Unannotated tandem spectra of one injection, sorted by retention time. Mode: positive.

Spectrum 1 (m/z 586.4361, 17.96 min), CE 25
moz 202.8755 intensity 4
moz 221.0110 intensity 4
moz 330.1426 intensity 4
moz 375.1343 intensity 5
moz 408.1512 intensity 6
moz 418.2466 intensity 16
moz 467.0588 intensity 4
moz 474.3126 intensity 75
moz 511.2522 intensity 4
moz 516.9729 intensity 4
moz 530.3746 intensity 61
moz 537.3853 intensity 4
moz 586.4373 intensity 100

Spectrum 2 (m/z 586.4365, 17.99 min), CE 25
moz 105.9144 intensity 6
moz 126.9127 intensity 6
moz 128.1176 intensity 7
moz 147.8459 intensity 7
moz 154.0995 intensity 6
moz 253.8901 intensity 6
moz 259.1234 intensity 6
moz 284.7197 intensity 8
moz 316.7928 intensity 6
moz 418.2516 intensity 11
moz 474.3114 intensity 96
moz 530.3758 intensity 66
moz 552.7867 intensity 7
moz 586.4383 intensity 100

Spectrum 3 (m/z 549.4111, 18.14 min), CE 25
moz 100.8942 intensity 12
moz 103.0204 intensity 12
moz 106.8591 intensity 13
moz 120.1502 intensity 13
moz 177.1411 intensity 15
moz 184.9468 intensity 12
moz 212.9175 intensity 14
moz 290.2796 intensity 14
moz 337.6657 intensity 12
moz 356.9994 intensity 13
moz 419.9676 intensity 12
moz 432.8951 intensity 15
moz 549.4104 intensity 100

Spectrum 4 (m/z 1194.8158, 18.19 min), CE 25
moz 118.1176 intensity 83
moz 256.2240 intensity 100
moz 418.6834 intensity 70
moz 567.0823 intensity 83
moz 619.2944 intensity 72
moz 635.2925 intensity 83
moz 680.0707 intensity 88
moz 694.7069 intensity 81
moz 776.1813 intensity 84
moz 787.4684 intensity 83
moz 1082.6053 intensity 77
moz 1142.1047 intensity 84
moz 1163.6962 intensity 80

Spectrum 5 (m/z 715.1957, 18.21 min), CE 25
moz 121.0278 intensity 90
moz 203.0760 intensity 16
moz 203.9378 intensity 15
moz 393.2307 intensity 16
moz 411.1432 intensity 16
moz 414.6894 intensity 18
moz 697.1847 intensity 100

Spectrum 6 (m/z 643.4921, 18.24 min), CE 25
moz 181.9332 intensity 24
moz 207.9424 intensity 21
moz 228.8172 intensity 26
moz 288.7016 intensity 22
moz 291.2310 intensity 81
moz 331.2621 intensity 23
moz 335.2598 intensity 78
moz 364.3349 intensity 24
moz 365.2652 intensity 53
moz 425.6526 intensity 22
moz 434.8419 intensity 22
moz 557.7531 intensity 23
moz 625.4872 intensity 28
moz 643.4831 intensity 100

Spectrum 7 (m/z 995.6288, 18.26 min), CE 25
moz 127.9939 intensity 10
moz 157.1324 intensity 8
moz 183.0573 intensity 8
moz 287.0024 intensity 8
moz 288.2734 intensity 8
moz 349.3840 intensity 8
moz 382.1795 intensity 9
moz 727.5645 intensity 9
moz 995.6239 intensity 100

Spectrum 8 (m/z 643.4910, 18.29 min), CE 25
moz 148.8579 intensity 15
moz 207.1216 intensity 14
moz 225.9976 intensity 14
moz 228.7890 intensity 19
moz 291.2312 intensity 100
moz 335.2578 intensity 62
moz 345.1591 intensity 17
moz 365.2726 intensity 35
moz 534.6085 intensity 16
moz 643.4907 intensity 84

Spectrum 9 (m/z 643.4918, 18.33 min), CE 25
moz 138.1263 intensity 19
moz 162.1137 intensity 22
moz 170.8820 intensity 19
moz 233.2755 intensity 17
moz 245.8738 intensity 21
moz 256.8582 intensity 22
moz 282.8396 intensity 19
moz 291.2321 intensity 70
moz 335.2555 intensity 38
moz 365.2667 intensity 25
moz 376.3711 intensity 22
moz 533.2480 intensity 17
moz 643.4949 intensity 100

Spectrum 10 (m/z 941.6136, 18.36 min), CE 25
moz 110.9878 intensity 5
moz 195.1595 intensity 6
moz 210.7613 intensity 6
moz 223.2301 intensity 6
moz 335.1280 intensity 7
moz 393.0128 intensity 6
moz 400.9441 intensity 6
moz 553.8872 intensity 6
moz 817.4041 intensity 7
moz 846.6703 intensity 6
moz 860.8273 intensity 7
moz 890.1566 intensity 5
moz 941.6109 intensity 100

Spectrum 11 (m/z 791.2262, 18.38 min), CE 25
moz 121.0277 intensity 81
moz 153.8425 intensity 21
moz 194.9659 intensity 23
moz 213.0537 intensity 55
moz 231.1148 intensity 22
moz 262.7485 intensity 23
moz 301.0719 intensity 20
moz 457.7471 intensity 21
moz 577.9145 intensity 21
moz 789.2158 intensity 29
moz 791.2225 intensity 100

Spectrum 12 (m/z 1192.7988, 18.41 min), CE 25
moz 112.9142 intensity 20
moz 138.1135 intensity 26
moz 139.9524 intensity 19
moz 172.9443 intensity 23
moz 215.8355 intensity 21
moz 259.1685 intensity 100
moz 305.0000 intensity 23
moz 355.1598 intensity 22
moz 358.0834 intensity 23
moz 860.1774 intensity 22
moz 960.3098 intensity 22
moz 980.5913 intensity 26
moz 1106.6541 intensity 30
moz 1129.9105 intensity 53

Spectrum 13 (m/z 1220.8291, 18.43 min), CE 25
moz 134.1636 intensity 10
moz 161.1721 intensity 9
moz 259.1681 intensity 100
moz 283.1974 intensity 9
moz 292.8229 intensity 9
moz 303.7656 intensity 9
moz 386.1900 intensity 10
moz 501.2614 intensity 10
moz 549.0612 intensity 10
moz 765.1206 intensity 9
moz 859.5685 intensity 9
moz 874.8939 intensity 9
moz 916.6937 intensity 12
moz 1129.9220 intensity 13

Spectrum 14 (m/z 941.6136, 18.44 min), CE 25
moz 124.0645 intensity 8
moz 247.1358 intensity 9
moz 274.8633 intensity 9
moz 356.3258 intensity 8
moz 421.0103 intensity 8
moz 423.0535 intensity 7
moz 444.3758 intensity 8
moz 472.0406 intensity 10
moz 640.8990 intensity 8
moz 941.6127 intensity 100

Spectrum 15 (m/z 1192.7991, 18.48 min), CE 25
moz 112.1015 intensity 13
moz 144.0486 intensity 15
moz 194.7839 intensity 13
moz 224.2498 intensity 14
moz 259.1686 intensity 100
moz 318.3681 intensity 15
moz 727.0074 intensity 15
moz 800.8665 intensity 13
moz 956.4011 intensity 15
moz 1129.9023 intensity 19

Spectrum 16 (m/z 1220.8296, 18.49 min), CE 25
moz 193.8076 intensity 9
moz 243.0335 intensity 10
moz 251.0751 intensity 9
moz 259.1683 intensity 100
moz 371.7863 intensity 10
moz 461.2141 intensity 10
moz 569.2368 intensity 10
moz 594.0751 intensity 9
moz 864.5135 intensity 11
moz 950.3498 intensity 10
moz 1074.2769 intensity 10
moz 1129.9020 intensity 14
moz 1187.3503 intensity 12
moz 1220.8268 intensity 13

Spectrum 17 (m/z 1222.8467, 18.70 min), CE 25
moz 135.8715 intensity 5
moz 259.1692 intensity 3
moz 563.2244 intensity 3
moz 619.2878 intensity 2
moz 675.3457 intensity 4
moz 729.2880 intensity 3
moz 731.4086 intensity 4
moz 785.3476 intensity 3
moz 787.4839 intensity 2
moz 899.6028 intensity 2
moz 1129.8788 intensity 2
moz 1146.6143 intensity 1
moz 1220.7651 intensity 2
moz 1222.8447 intensity 100

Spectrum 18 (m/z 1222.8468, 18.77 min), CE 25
moz 135.8712 intensity 5
moz 259.1683 intensity 2
moz 395.3130 intensity 1
moz 563.2226 intensity 3
moz 675.3454 intensity 3
moz 729.2921 intensity 3
moz 731.4086 intensity 3
moz 769.7679 intensity 1
moz 785.3384 intensity 1
moz 787.4442 intensity 1
moz 1129.9104 intensity 2
moz 1146.5667 intensity 1
moz 1167.3149 intensity 1
moz 1222.8455 intensity 100

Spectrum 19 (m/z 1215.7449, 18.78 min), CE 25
moz 135.0826 intensity 5
moz 155.9256 intensity 1
moz 259.2888 intensity 1
moz 289.8695 intensity 1
moz 406.7327 intensity 1
moz 505.3964 intensity 1
moz 554.4084 intensity 1
moz 591.5450 intensity 1
moz 608.5887 intensity 1
moz 651.3666 intensity 1
moz 659.3380 intensity 1
moz 661.8447 intensity 1
moz 1129.8840 intensity 2
moz 1215.7448 intensity 100

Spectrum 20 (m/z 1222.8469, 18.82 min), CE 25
moz 135.8717 intensity 4
moz 183.1518 intensity 2
moz 259.1678 intensity 4
moz 291.2306 intensity 2
moz 563.2251 intensity 2
moz 619.2936 intensity 3
moz 620.5800 intensity 2
moz 729.2941 intensity 2
moz 731.4164 intensity 4
moz 841.4070 intensity 3
moz 920.1079 intensity 2
moz 1129.9268 intensity 4
moz 1146.6218 intensity 2
moz 1222.8463 intensity 100

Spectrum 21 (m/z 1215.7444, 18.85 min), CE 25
moz 102.9272 intensity 2
moz 135.0816 intensity 4
moz 309.2283 intensity 2
moz 326.0283 intensity 2
moz 398.8352 intensity 2
moz 637.6251 intensity 2
moz 1048.3794 intensity 3
moz 1129.8860 intensity 4
moz 1146.5767 intensity 4
moz 1215.7448 intensity 100

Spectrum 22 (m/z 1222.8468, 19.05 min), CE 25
moz 143.0449 intensity 14
moz 155.8530 intensity 13
moz 170.8604 intensity 13
moz 284.7773 intensity 12
moz 299.8856 intensity 13
moz 566.5538 intensity 12
moz 819.9688 intensity 12
moz 892.7927 intensity 15
moz 1107.9962 intensity 13
moz 1129.9427 intensity 27
moz 1219.7343 intensity 16
moz 1222.8497 intensity 100

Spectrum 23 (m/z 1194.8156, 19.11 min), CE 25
moz 112.1149 intensity 14
moz 563.2256 intensity 98
moz 619.2872 intensity 53
moz 675.3484 intensity 81
moz 727.9823 intensity 16
moz 729.2911 intensity 75
moz 731.4111 intensity 100
moz 785.3505 intensity 43
moz 787.4674 intensity 29
moz 841.4163 intensity 28
moz 843.5308 intensity 32
moz 899.5881 intensity 27
moz 1129.8973 intensity 16
moz 1146.5985 intensity 14

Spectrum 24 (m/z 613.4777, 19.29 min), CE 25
moz 108.0511 intensity 5
moz 133.0011 intensity 4
moz 149.0897 intensity 4
moz 184.8476 intensity 5
moz 243.9340 intensity 4
moz 244.2996 intensity 4
moz 252.3017 intensity 4
moz 445.4019 intensity 5
moz 473.5181 intensity 4
moz 502.0076 intensity 5
moz 551.0424 intensity 5
moz 613.4791 intensity 100

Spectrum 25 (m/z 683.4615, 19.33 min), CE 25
moz 115.0523 intensity 34
moz 266.8699 intensity 34
moz 291.9921 intensity 35
moz 295.2304 intensity 38
moz 352.1845 intensity 32
moz 529.4318 intensity 38
moz 608.6513 intensity 43
moz 683.4681 intensity 100

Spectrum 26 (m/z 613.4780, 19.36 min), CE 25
moz 123.2992 intensity 2
moz 166.5023 intensity 2
moz 248.3517 intensity 2
moz 281.5085 intensity 2
moz 313.9458 intensity 2
moz 613.4786 intensity 100

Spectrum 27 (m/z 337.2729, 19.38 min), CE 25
moz 104.4331 intensity 4
moz 107.7213 intensity 4
moz 128.2223 intensity 4
moz 137.3825 intensity 4
moz 143.2505 intensity 4
moz 165.5500 intensity 4
moz 183.2716 intensity 4
moz 183.7514 intensity 4
moz 185.8525 intensity 4
moz 192.0654 intensity 4
moz 209.3602 intensity 5
moz 337.2730 intensity 100

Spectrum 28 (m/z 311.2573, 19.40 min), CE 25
moz 153.0640 intensity 5
moz 166.7994 intensity 5
moz 183.9736 intensity 4
moz 220.8510 intensity 5
moz 221.1175 intensity 5
moz 225.9047 intensity 5
moz 311.2577 intensity 100

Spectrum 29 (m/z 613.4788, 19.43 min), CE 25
moz 102.9512 intensity 2
moz 202.0357 intensity 3
moz 211.1939 intensity 2
moz 223.8819 intensity 2
moz 262.1562 intensity 2
moz 417.8405 intensity 2
moz 494.1815 intensity 2
moz 542.4257 intensity 2
moz 551.1817 intensity 2
moz 613.4789 intensity 100

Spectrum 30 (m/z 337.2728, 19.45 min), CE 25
moz 109.1006 intensity 6
moz 246.8134 intensity 6
moz 291.2722 intensity 6
moz 308.3242 intensity 7
moz 337.2729 intensity 100

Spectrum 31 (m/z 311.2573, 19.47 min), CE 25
moz 110.1431 intensity 7
moz 134.9465 intensity 8
moz 140.1199 intensity 8
moz 153.1919 intensity 8
moz 279.2280 intensity 8
moz 281.1003 intensity 8
moz 311.2576 intensity 100

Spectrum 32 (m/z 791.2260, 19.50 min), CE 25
moz 121.0277 intensity 75
moz 171.1330 intensity 16
moz 211.2626 intensity 13
moz 213.0544 intensity 35
moz 214.9985 intensity 14
moz 257.3236 intensity 15
moz 278.7080 intensity 16
moz 362.0330 intensity 19
moz 403.0637 intensity 17
moz 538.0172 intensity 17
moz 566.5940 intensity 16
moz 678.0186 intensity 15
moz 789.1979 intensity 28
moz 791.2283 intensity 100

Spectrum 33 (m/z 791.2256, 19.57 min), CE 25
moz 121.0276 intensity 100
moz 157.9611 intensity 14
moz 213.0533 intensity 48
moz 278.6995 intensity 17
moz 577.2292 intensity 16
moz 698.2891 intensity 16
moz 775.3873 intensity 14
moz 789.2046 intensity 26
moz 791.2241 intensity 89

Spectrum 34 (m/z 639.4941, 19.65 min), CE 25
moz 123.8595 intensity 1
moz 142.1089 intensity 1
moz 170.0340 intensity 1
moz 192.0038 intensity 1
moz 332.3523 intensity 1
moz 334.8656 intensity 1
moz 359.2531 intensity 2
moz 384.3948 intensity 1
moz 407.9659 intensity 1
moz 420.7573 intensity 1
moz 495.2437 intensity 1
moz 592.5253 intensity 1
moz 621.1450 intensity 3
moz 639.4947 intensity 100

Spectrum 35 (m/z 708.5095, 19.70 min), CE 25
moz 439.2021 intensity 2
moz 495.2649 intensity 26
moz 551.3276 intensity 41
moz 607.3901 intensity 49
moz 663.4525 intensity 100
moz 708.5098 intensity 24

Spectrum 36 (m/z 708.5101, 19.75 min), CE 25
moz 439.2027 intensity 2
moz 495.2649 intensity 23
moz 551.3275 intensity 35
moz 607.3903 intensity 49
moz 663.4526 intensity 100
moz 679.4464 intensity 2
moz 708.5103 intensity 21

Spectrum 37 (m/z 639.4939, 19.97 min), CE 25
moz 103.9337 intensity 4
moz 119.9959 intensity 4
moz 122.0037 intensity 4
moz 124.9504 intensity 4
moz 151.8317 intensity 4
moz 186.8564 intensity 4
moz 207.9797 intensity 4
moz 326.0771 intensity 3
moz 326.0931 intensity 3
moz 356.0836 intensity 4
moz 621.1533 intensity 12
moz 639.4930 intensity 100

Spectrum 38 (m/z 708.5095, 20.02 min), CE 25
moz 256.2150 intensity 1
moz 266.1586 intensity 1
moz 348.1165 intensity 1
moz 428.4082 intensity 1
moz 431.7927 intensity 1
moz 439.2017 intensity 3
moz 495.2642 intensity 30
moz 551.3272 intensity 47
moz 607.3896 intensity 61
moz 663.4515 intensity 100
moz 679.4456 intensity 3
moz 698.9832 intensity 1
moz 706.5818 intensity 2
moz 708.5101 intensity 21

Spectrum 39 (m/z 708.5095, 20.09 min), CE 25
moz 165.1654 intensity 2
moz 268.9571 intensity 2
moz 274.0499 intensity 2
moz 293.2785 intensity 2
moz 302.0722 intensity 2
moz 350.9455 intensity 2
moz 495.2650 intensity 29
moz 551.3270 intensity 50
moz 567.3196 intensity 2
moz 581.7446 intensity 2
moz 607.3899 intensity 57
moz 623.3906 intensity 3
moz 663.4515 intensity 100
moz 708.5106 intensity 15

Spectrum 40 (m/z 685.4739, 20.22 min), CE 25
moz 155.8365 intensity 84
moz 168.8291 intensity 80
moz 362.3135 intensity 87
moz 472.4231 intensity 82
moz 520.3109 intensity 100
moz 641.4227 intensity 98

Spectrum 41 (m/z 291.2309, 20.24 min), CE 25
moz 109.0652 intensity 6
moz 165.1278 intensity 7
moz 219.8801 intensity 4
moz 245.1999 intensity 5
moz 291.2315 intensity 100

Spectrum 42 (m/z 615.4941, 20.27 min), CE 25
moz 126.8676 intensity 2
moz 166.1831 intensity 1
moz 224.8011 intensity 1
moz 235.8244 intensity 2
moz 274.1536 intensity 2
moz 282.1964 intensity 2
moz 286.7845 intensity 2
moz 290.9088 intensity 2
moz 441.6509 intensity 2
moz 615.4943 intensity 100

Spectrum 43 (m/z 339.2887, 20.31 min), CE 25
moz 107.0862 intensity 3
moz 146.0108 intensity 3
moz 264.2738 intensity 3
moz 339.2885 intensity 100

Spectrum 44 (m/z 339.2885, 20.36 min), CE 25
moz 133.8957 intensity 3
moz 166.1963 intensity 3
moz 169.1321 intensity 3
moz 216.0451 intensity 3
moz 264.0712 intensity 3
moz 295.1756 intensity 3
moz 332.8139 intensity 3
moz 339.2881 intensity 100

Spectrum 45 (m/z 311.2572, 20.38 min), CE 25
moz 118.0420 intensity 3
moz 122.1570 intensity 3
moz 143.8918 intensity 3
moz 215.9863 intensity 3
moz 228.9772 intensity 3
moz 311.2573 intensity 100

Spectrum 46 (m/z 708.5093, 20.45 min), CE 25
moz 118.8754 intensity 3
moz 149.9571 intensity 3
moz 193.7985 intensity 3
moz 325.2563 intensity 3
moz 328.4003 intensity 3
moz 337.9611 intensity 3
moz 380.4200 intensity 3
moz 449.2920 intensity 3
moz 495.2646 intensity 8
moz 551.3251 intensity 17
moz 607.3896 intensity 30
moz 663.4521 intensity 100
moz 706.4642 intensity 4
moz 708.5162 intensity 5

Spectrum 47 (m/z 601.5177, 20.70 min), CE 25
moz 109.1013 intensity 3
moz 121.1002 intensity 2
moz 130.1703 intensity 1
moz 135.1166 intensity 1
moz 165.8503 intensity 1
moz 259.1479 intensity 1
moz 261.1395 intensity 1
moz 263.2376 intensity 2
moz 287.2033 intensity 1
moz 386.9890 intensity 1
moz 570.4728 intensity 1
moz 589.7900 intensity 1
moz 599.5834 intensity 2
moz 601.5182 intensity 100

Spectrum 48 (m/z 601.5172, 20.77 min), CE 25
moz 107.9027 intensity 2
moz 109.1003 intensity 2
moz 162.1104 intensity 2
moz 485.2051 intensity 2
moz 582.8129 intensity 2
moz 601.5179 intensity 100

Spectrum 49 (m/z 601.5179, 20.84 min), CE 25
moz 100.8804 intensity 3
moz 110.8854 intensity 3
moz 113.0471 intensity 4
moz 202.9420 intensity 4
moz 247.2534 intensity 4
moz 251.1546 intensity 3
moz 599.5610 intensity 5
moz 601.5184 intensity 100

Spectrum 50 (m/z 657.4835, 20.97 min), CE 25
moz 155.0068 intensity 28
moz 298.6873 intensity 26
moz 380.0598 intensity 28
moz 512.4252 intensity 24
moz 590.1033 intensity 26
moz 592.9955 intensity 30
moz 657.4778 intensity 100

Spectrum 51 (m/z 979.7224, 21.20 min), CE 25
moz 102.1088 intensity 14
moz 254.9554 intensity 17
moz 289.2145 intensity 37
moz 291.2293 intensity 62
moz 307.2258 intensity 100
moz 341.1229 intensity 17
moz 381.2611 intensity 25
moz 510.2051 intensity 17
moz 533.5661 intensity 17
moz 600.9081 intensity 17
moz 624.1247 intensity 17
moz 671.4809 intensity 74
moz 961.7042 intensity 20

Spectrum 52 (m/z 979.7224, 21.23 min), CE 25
moz 162.0954 intensity 15
moz 289.2160 intensity 38
moz 291.2309 intensity 69
moz 307.2258 intensity 100
moz 366.7745 intensity 15
moz 381.2666 intensity 24
moz 655.4937 intensity 18
moz 671.4820 intensity 71
moz 697.8729 intensity 17
moz 707.8966 intensity 17
moz 712.4657 intensity 14
moz 842.5022 intensity 15
moz 961.7200 intensity 22
moz 979.7119 intensity 23

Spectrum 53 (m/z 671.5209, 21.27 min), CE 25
moz 199.8621 intensity 2
moz 204.0605 intensity 2
moz 247.7734 intensity 2
moz 266.8698 intensity 2
moz 315.8124 intensity 2
moz 410.3941 intensity 2
moz 550.4851 intensity 2
moz 568.4187 intensity 2
moz 587.3488 intensity 2
moz 663.1528 intensity 2
moz 669.2054 intensity 2
moz 671.5223 intensity 100

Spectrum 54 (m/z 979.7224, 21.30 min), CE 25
moz 137.8179 intensity 18
moz 140.8145 intensity 14
moz 140.8450 intensity 15
moz 268.2475 intensity 15
moz 289.2145 intensity 39
moz 291.2308 intensity 88
moz 307.2255 intensity 82
moz 347.2573 intensity 24
moz 381.2622 intensity 26
moz 653.4684 intensity 19
moz 655.4866 intensity 20
moz 671.4823 intensity 100
moz 786.3683 intensity 16
moz 961.7100 intensity 46

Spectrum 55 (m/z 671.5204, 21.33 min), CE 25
moz 120.0082 intensity 2
moz 136.0675 intensity 2
moz 173.1835 intensity 2
moz 177.8784 intensity 2
moz 243.3064 intensity 2
moz 264.0271 intensity 3
moz 332.2420 intensity 2
moz 340.6967 intensity 2
moz 401.7712 intensity 3
moz 427.9070 intensity 2
moz 470.9597 intensity 2
moz 671.5222 intensity 100

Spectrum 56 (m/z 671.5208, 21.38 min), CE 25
moz 298.0024 intensity 3
moz 398.3869 intensity 4
moz 444.3100 intensity 4
moz 493.8005 intensity 4
moz 525.2990 intensity 5
moz 546.9045 intensity 4
moz 649.7725 intensity 4
moz 671.5240 intensity 100

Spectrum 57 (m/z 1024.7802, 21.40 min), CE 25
moz 182.1567 intensity 79
moz 183.9532 intensity 86
moz 202.1483 intensity 70
moz 204.2583 intensity 85
moz 246.1367 intensity 61
moz 322.0079 intensity 73
moz 528.6661 intensity 81
moz 608.1686 intensity 77
moz 715.4397 intensity 75
moz 779.2827 intensity 93
moz 783.7480 intensity 75
moz 784.6950 intensity 100
moz 934.5468 intensity 83
moz 958.4218 intensity 79

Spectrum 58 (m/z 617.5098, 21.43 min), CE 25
moz 145.9161 intensity 1
moz 304.9386 intensity 1
moz 353.3982 intensity 1
moz 525.1357 intensity 1
moz 528.2935 intensity 1
moz 617.5099 intensity 100

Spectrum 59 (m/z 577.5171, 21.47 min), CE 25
moz 109.1009 intensity 4
moz 121.1003 intensity 4
moz 163.9953 intensity 3
moz 205.0359 intensity 2
moz 288.1565 intensity 2
moz 312.7159 intensity 2
moz 369.2836 intensity 3
moz 376.4101 intensity 2
moz 401.0910 intensity 2
moz 415.0695 intensity 2
moz 428.2034 intensity 3
moz 446.2188 intensity 3
moz 577.5173 intensity 100

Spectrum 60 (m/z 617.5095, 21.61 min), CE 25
moz 106.0193 intensity 2
moz 251.7387 intensity 2
moz 266.1357 intensity 2
moz 289.8375 intensity 2
moz 300.0740 intensity 2
moz 304.6781 intensity 2
moz 506.0683 intensity 2
moz 510.4571 intensity 2
moz 547.7755 intensity 2
moz 617.5092 intensity 100

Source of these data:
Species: Hevea pauciflora
MS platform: Thermo LTQ XL
Method: positive mode, reversed phase C18
Material: latex
This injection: species: H. pauciflora; chromatography: Reversed phase; CERI L-column3 C18 Metal-Free column (100 x 2mm, 2µm); sample source: Latex
Study: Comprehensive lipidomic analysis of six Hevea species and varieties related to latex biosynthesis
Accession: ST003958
